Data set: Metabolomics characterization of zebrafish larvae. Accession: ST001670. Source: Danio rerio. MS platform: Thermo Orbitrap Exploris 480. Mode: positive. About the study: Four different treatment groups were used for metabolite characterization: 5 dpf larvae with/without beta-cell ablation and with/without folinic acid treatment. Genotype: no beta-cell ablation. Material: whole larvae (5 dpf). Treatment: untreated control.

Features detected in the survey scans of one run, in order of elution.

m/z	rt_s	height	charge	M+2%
281.107	249	1.2e5	-	-
92.948	249	1.2e5	-	-
753.526	250	2.2e5	-	-
786.507	250	1.9e5	-	-
403.378	250	1.1e5	1	-
89.396	252	9.1e4	-	-
93.059	253	7.4e4	-	-
824.523	255	7.6e4	-	-
866.570	255	2.9e5	1	-
704.212	255	1.4e5	1	24
407.118	255	1.4e5	-	-
858.504	255	1.0e5	-	-
694.422	255	1.0e5	-	-
341.110	255	9.0e4	-	-
787.511	255	8.6e4	-	-
496.305	256	8.5e4	-	-
149.080	257	6.7e4	-	-
97.620	260	6.7e5	-	-
97.731	260	3.6e5	-	-
702.214	260	3.1e5	1	-
92.948	260	2.2e5	-	-
676.547	260	2.0e5	-	-
97.618	260	1.7e5	-	-
720.526	260	1.2e5	-	-
97.843	260	7.7e4	-	-
86.505	260	6.9e4	-	-
750.541	262	1.6e5	-	-
97.843	262	6.6e4	-	-
675.544	263	3.8e5	-	-
258.060	263	3.5e5	-	-
118.061	265	6.9e4	-	-
788.560	265	7.0e4	-	-
314.129	266	8.9e4	-	-
89.396	267	2.4e5	-	-
83.060	267	1.7e5	-	-
125.071	267	8.5e4	-	-
74.025	267	8.1e4	-	-
762.544	268	4.9e5	1	-
613.173	268	3.8e5	1	-
531.170	268	3.2e5	1	-
763.509	268	1.5e5	-	-
277.104	268	8.2e4	-	-
193.059	268	7.7e4	-	-
86.505	268	7.5e4	-	-
868.579	268	6.7e4	-	-
237.075	269	7.0e5	-	-
190.180	269	5.1e5	1	-
254.088	269	4.7e5	-	-
261.127	269	3.8e5	1	-
812.520	269	3.7e5	1	-
332.331	269	1.8e5	-	-
728.523	269	1.7e5	-	-
846.565	269	1.6e5	-	-
224.057	269	1.4e5	-	-
788.561	269	1.2e5	1	-
92.286	269	8.8e4	-	-
858.563	269	7.2e4	-	-
94.953	269	6.8e4	-	-
252.087	269	6.5e4	-	-
606.871	269	1.1e5	-	-
690.514	269	8.3e4	1	-
545.385	269	7.0e4	-	-
334.055	270	1.4e5	-	-
151.097	270	9.9e4	-	-
751.544	270	9.2e4	-	-
253.082	270	6.4e4	-	-
296.107	271	5.8e5	-	-
219.070	271	1.5e5	-	-
134.081	271	8.9e4	-	-
370.099	272	1.0e5	-	-
225.087	272	8.7e4	-	-
328.089	272	8.2e4	-	-
180.088	273	3.7e5	-	-
164.092	273	8.8e4	-	-
801.553	273	6.8e4	-	-
729.526	273	6.7e4	-	-
124.039	273	6.6e4	-	-
209.086	274	9.3e4	-	-
210.062	274	1.5e5	-	-
177.048	274	1.1e5	-	-
236.102	274	8.2e4	-	-
93.059	276	8.9e4	-	-
224.078	277	5.6e5	-	-
236.098	277	1.4e5	-	-
296.127	277	1.0e5	-	-
207.044	277	8.8e4	-	-
174.149	277	7.1e4	-	-
478.446	277	6.4e4	-	-
713.560	278	5.8e5	1	-
762.506	278	3.3e5	-	-
479.345	278	1.0e5	-	-
153.084	278	1.1e5	-	-
608.465	278	8.9e4	-	-
672.910	278	8.0e4	-	-
634.481	278	6.5e4	-	-
327.141	279	2.7e5	-	-
265.075	279	8.9e4	-	-
82.053	280	4.2e5	-	-
701.559	280	1.1e5	-	-
715.566	280	7.2e4	-	-
278.072	280	7.1e4	-	-
567.398	280	7.1e4	-	-
92.286	280	1.7e5	-	-
191.048	281	1.7e5	-	-
86.729	281	1.4e5	-	-
738.544	281	7.8e4	1	-
92.398	283	1.1e5	-	-
198.059	284	2.1e5	-	-
86.729	284	1.7e5	-	-
341.157	284	1.6e5	-	-
89.507	284	1.5e5	-	-
274.274	284	1.2e5	-	-
116.071	284	9.9e4	-	-
294.155	284	7.3e4	-	-
236.053	284	6.5e4	-	-
274.176	286	9.5e4	-	-
225.081	286	6.8e4	-	-
346.132	286	6.5e4	-	-
767.541	286	3.1e5	-	-
449.145	286	6.6e4	-	-
82.053	287	4.0e5	-	-
816.553	287	2.7e5	1	-
86.729	287	1.9e5	-	-
92.398	287	1.5e5	-	-
156.049	288	7.5e4	-	-
474.291	289	7.7e4	-	-
211.095	290	1.3e5	-	-
202.107	290	1.4e5	-	-
351.112	291	5.1e5	-	-
689.559	291	3.9e5	-	-
840.544	291	1.8e5	-	-
678.507	291	1.5e5	-	-
734.578	291	1.5e5	1	-
174.112	291	1.2e5	-	-
156.102	291	1.1e5	-	-
496.304	291	1.0e5	2	-
354.152	291	7.1e4	-	-
178.107	292	5.9e5	-	-
143.081	292	2.6e5	-	-
334.125	292	1.6e5	-	-
830.530	293	2.5e5	-	-
265.155	293	2.0e5	-	-
86.840	293	1.1e5	-	-
734.541	293	1.1e5	-	-
330.060	293	8.0e4	-	-
766.537	293	6.6e5	-	-
89.620	293	2.2e5	-	-
690.562	293	1.7e5	-	-
89.507	293	1.1e5	-	-
352.116	293	9.0e4	-	-
78.176	293	7.9e4	-	-
888.623	293	7.6e4	-	-
97.844	293	6.7e4	-	-
839.541	294	5.2e5	-	-
292.264	294	1.5e5	-	-
310.274	295	5.9e5	1	-
240.109	295	1.2e5	-	-
295.165	295	1.4e5	1	-
89.731	295	1.1e5	-	-
585.359	295	6.9e4	-	-
161.092	297	1.6e5	-	-
723.593	297	2.1e5	-	-
235.119	297	1.1e5	-	-
719.585	297	7.1e4	-	-
170.129	297	6.6e4	-	-
340.173	298	3.2e5	-	-
326.075	299	4.6e5	-	-
304.102	299	3.0e5	-	-
89.731	299	1.2e5	-	-
239.248	301	7.5e4	-	-
86.840	301	1.4e5	-	-
89.731	301	1.3e5	-	-
78.176	301	1.1e5	-	-
346.055	301	6.9e4	-	-
166.072	302	2.2e5	-	-
540.832	303	1.1e5	-	-
259.220	304	1.6e5	-	-
872.580	305	2.6e5	-	-
718.583	305	1.7e5	-	-
429.217	305	1.4e5	1	-
92.286	306	5.6e5	-	-
704.523	306	3.0e5	-	-
92.398	306	2.8e5	-	-
742.539	306	1.5e5	-	-
92.284	306	1.2e5	-	-
129.066	306	9.1e4	-	-
719.574	306	8.6e4	-	-
89.507	306	7.0e4	-	-
78.287	306	6.6e4	-	-
136.062	306	5.6e5	-	-
298.096	306	1.0e5	-	-
300.290	307	3.6e5	1	-
518.317	307	1.7e5	-	-
145.067	307	6.9e4	-	-
764.559	308	6.3e5	-	-
873.584	308	1.8e5	-	-
145.060	308	1.7e5	-	-
705.527	308	1.5e5	-	-
88.062	308	6.4e4	-	-
518.819	309	7.2e4	-	-
299.096	309	6.5e4	-	-
540.331	310	1.8e5	-	-
584.859	310	1.4e5	-	-
282.103	311	1.2e5	-	-
272.101	311	1.1e5	-	-
765.563	312	3.2e5	-	-
168.033	312	2.9e5	-	-
282.279	312	1.9e5	-	-
562.846	312	1.3e5	-	-
182.104	312	1.1e5	-	-
319.245	312	7.1e4	-	-
88.062	312	6.4e4	-	-
139.050	312	6.9e4	-	-
146.059	313	6.6e4	-	-
606.370	314	2.3e5	2	-
137.039	314	1.8e5	-	-
138.043	314	3.8e5	-	-
562.343	315	2.2e5	-	-
82.048	315	1.2e5	-	-
145.053	316	5.4e5	1	-
584.356	316	1.9e5	-	-
144.044	316	1.4e5	-	-
508.366	316	1.1e5	-	-
195.099	316	9.1e4	-	-
725.558	316	8.9e4	-	-
864.554	316	8.4e4	-	-
270.106	316	7.7e4	-	-
168.088	316	7.1e4	-	-
160.031	316	6.8e4	-	-
182.048	316	1.5e5	-	-
282.089	317	5.8e5	-	-
727.575	317	1.3e5	1	-
806.669	317	1.2e5	-	-
486.353	317	9.3e4	-	-
735.601	317	9.0e4	1	-
607.372	317	8.5e4	-	-
144.050	317	7.8e4	-	-
88.062	317	7.2e4	-	-
304.300	317	6.5e4	-	-
703.495	317	6.4e4	-	-
124.087	318	4.7e5	-	-
628.884	318	1.3e5	2	-
281.086	318	8.6e4	-	-
193.163	318	8.0e4	-	-
291.094	318	8.6e4	-	-
137.039	321	1.7e5	-	-
263.142	321	3.3e5	-	-
236.062	321	2.6e5	-	-
236.065	321	2.2e5	-	-
316.223	321	2.0e5	-	-
236.058	321	9.9e4	-	-
202.144	321	9.2e4	-	-
381.121	321	7.0e4	-	-
897.634	321	6.9e4	-	-
650.897	323	1.3e5	2	-
716.937	323	7.6e4	-	-
781.522	323	2.6e5	-	-
867.624	323	8.4e4	-	-
89.842	323	7.3e4	-	-
88.062	323	6.6e4	-	-
672.911	324	1.1e5	2	-
184.064	324	7.7e4	-	-
752.558	325	7.0e4	-	-
186.058	325	7.0e4	-	-
237.075	325	4.8e5	-	-
716.523	325	1.5e5	-	-
86.952	325	7.0e4	-	-
731.542	326	5.4e5	-	-
857.589	326	4.7e5	-	-
78.176	326	3.5e5	-	-
814.537	326	1.4e5	-	-
288.142	326	1.4e5	-	-
78.287	326	1.3e5	-	-
372.117	326	1.3e5	-	-
374.132	326	1.1e5	-	-
694.923	326	1.1e5	-	-
210.079	326	1.1e5	-	-
193.060	326	8.7e4	-	-
364.142	326	8.1e4	-	-
719.573	326	7.5e4	-	-
298.105	326	7.5e4	-	-
195.065	326	7.0e4	-	-
178.144	326	6.8e4	-	-
650.396	327	1.8e5	-	-
672.409	327	1.6e5	-	-
555.167	327	1.0e5	-	-
772.527	327	6.5e4	-	-
80.037	327	2.9e5	-	-
628.383	327	2.6e5	-	-
883.603	327	1.4e5	-	-
260.161	327	1.3e5	-	-
501.860	327	9.1e4	-	-
858.596	328	2.0e5	-	-
327.141	328	7.7e4	-	-
541.334	329	8.6e4	-	-
194.062	329	6.6e4	-	-
831.522	329	6.5e4	-	-
178.072	329	6.5e4	-	-
236.090	329	2.1e5	-	-
300.095	330	9.8e4	-	-
533.185	331	2.5e5	1	-
618.458	331	9.6e4	-	-
196.083	331	7.8e4	-	-
704.620	331	6.6e4	-	-
780.629	331	2.2e5	-	-
716.435	331	1.9e5	-	-
218.067	331	1.6e5	-	-
694.422	331	1.5e5	-	-
78.287	331	1.2e5	-	-
277.104	331	1.1e5	-	-
92.510	331	1.1e5	-	-
815.541	331	1.0e5	-	-
89.842	331	9.4e4	-	-
84.062	331	8.7e4	-	-
241.084	331	7.9e4	-	-
574.432	331	7.7e4	-	-
188.092	332	2.9e5	-	-
257.113	332	2.0e5	-	-
204.093	332	6.4e4	-	-
498.165	333	1.0e5	-	-
221.080	333	7.4e4	-	-
221.086	335	3.3e5	-	-
283.123	335	3.1e5	-	-
802.535	335	2.7e5	1	-
193.091	335	2.0e5	-	-
738.448	335	1.2e5	-	-
545.384	335	1.1e5	-	-
769.557	335	1.1e5	-	-
195.075	335	1.0e5	-	-
166.068	335	7.3e4	-	-
838.606	335	2.5e5	1	-
79.029	336	1.4e5	-	-
840.552	336	6.7e4	-	-
283.151	336	6.5e4	-	-
86.840	337	6.8e5	-	-
278.106	337	3.2e5	-	-
78.176	337	3.0e5	-	-
86.727	337	2.9e5	-	-
89.618	337	2.5e5	-	-
258.060	337	1.6e5	-	-
662.484	337	1.5e5	1	-
692.523	337	1.5e5	-	-
92.510	337	1.2e5	-	-
896.631	337	1.2e5	1	-
86.953	337	1.1e5	-	-
89.843	337	1.1e5	-	-
84.062	337	1.1e5	-	-
195.141	337	1.0e5	-	-
867.625	337	9.2e4	-	-
516.364	337	8.7e4	-	-
772.527	337	8.1e4	-	-
738.951	337	7.9e4	-	-
776.520	337	7.8e4	-	-
115.070	337	7.5e4	-	-
523.873	337	6.8e4	-	-
86.060	337	6.7e4	-	-
240.080	337	6.0e5	-	-
268.104	337	4.1e5	-	-
497.162	337	3.1e5	-	-
238.118	337	2.2e5	-	-
768.552	337	1.9e5	-	-
184.073	337	1.7e5	-	-
459.148	337	1.3e5	-	-
816.590	337	1.2e5	-	-
198.155	337	1.1e5	-	-
632.473	337	8.3e4	-	-
893.613	337	7.8e4	-	-
267.134	338	6.5e4	-	-
296.147	339	2.9e5	-	-
237.123	339	1.1e5	-	-
486.353	339	9.2e4	2	-
740.519	339	1.2e5	-	-
164.047	339	9.5e4	-	-
256.104	339	6.7e4	-	-
238.136	339	6.4e4	-	-
238.073	340	3.6e5	-	-
302.207	340	3.5e5	-	-
401.143	340	2.8e5	-	-
779.577	340	1.7e5	-	-
238.064	340	1.5e5	-	-
874.596	340	1.4e5	-	-
676.500	340	1.1e5	-	-
501.860	340	8.9e4	-	-
351.153	340	8.6e4	-	-
241.101	340	8.5e4	-	-
797.586	340	6.5e4	-	-
508.366	341	9.5e4	-	-
562.343	342	8.4e4	-	-
82.053	342	4.5e5	-	-
479.345	342	1.2e5	-	-
276.050	343	1.9e5	-	-
796.580	343	1.6e5	-	-
273.121	343	1.4e5	-	-
824.610	343	8.5e4	-	-
859.603	343	8.3e4	-	-
584.356	343	8.1e4	-	-
345.144	344	7.0e4	-	-
329.080	344	6.8e4	-	-
736.521	344	6.5e4	-	-
327.106	344	8.9e4	-	-
